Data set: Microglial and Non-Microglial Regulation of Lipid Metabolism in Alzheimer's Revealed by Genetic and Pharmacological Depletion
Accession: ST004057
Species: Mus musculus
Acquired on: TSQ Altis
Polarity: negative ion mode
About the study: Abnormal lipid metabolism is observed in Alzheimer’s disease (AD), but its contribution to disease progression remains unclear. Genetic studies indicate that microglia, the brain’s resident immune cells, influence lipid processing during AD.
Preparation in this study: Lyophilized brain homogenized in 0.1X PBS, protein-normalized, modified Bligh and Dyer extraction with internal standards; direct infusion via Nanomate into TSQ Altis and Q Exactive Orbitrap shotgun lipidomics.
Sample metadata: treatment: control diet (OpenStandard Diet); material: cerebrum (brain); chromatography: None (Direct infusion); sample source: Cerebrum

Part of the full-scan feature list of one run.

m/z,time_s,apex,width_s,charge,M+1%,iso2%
853.2,28,4.8e4,18,-,-,-
923.5,28,4.6e4,7,-,-,-
871.3,28,4.2e4,6,-,-,-
961.0,28,4.1e4,12,-,-,-
920.8,28,4.1e4,26,-,-,-
882.8,28,3.6e4,8,-,-,-
973.8,28,3.5e4,7,-,-,-
821.5,29,8.3e4,8,-,-,-
761.5,29,6.9e4,23,-,-,-
743.4,29,6.6e4,10,-,-,-
717.9,29,6.3e4,7,-,-,-
784.5,29,6.2e4,26,-,-,-
865.5,29,6.2e4,22,-,-,-
620.6,29,6.0e4,13,-,-,-
631.8,29,5.7e4,15,-,-,-
647.7,29,5.3e4,5,-,-,-
683.6,29,5.3e4,22,-,-,-
842.4,29,5.0e4,19,-,-,-
977.8,29,4.6e4,7,-,-,-
814.8,29,4.5e4,20,-,-,-
826.7,29,4.2e4,10,-,-,-
996.4,29,3.9e4,8,1,61,-
971.1,29,3.5e4,6,-,-,-
940.6,29,3.3e4,7,-,-,-
895.1,29,3.1e4,11,-,-,-
946.8,29,3.0e4,14,-,-,-
913.8,29,2.8e4,5,-,-,-
922.9,29,2.5e4,6,-,-,-
612.8,30,7.7e4,12,-,-,-
683.9,30,7.3e4,6,-,-,-
737.2,30,6.9e4,10,-,-,-
624.8,30,6.6e4,12,-,-,-
756.4,30,6.2e4,9,-,-,-
719.2,30,6.1e4,6,-,-,-
632.9,30,5.8e4,11,-,-,-
645.7,30,5.1e4,20,-,-,-
845.5,30,4.6e4,17,-,-,-
639.2,30,4.3e4,10,-,-,-
805.7,30,8.0e4,6,-,-,-
789.4,30,7.2e4,11,-,-,-
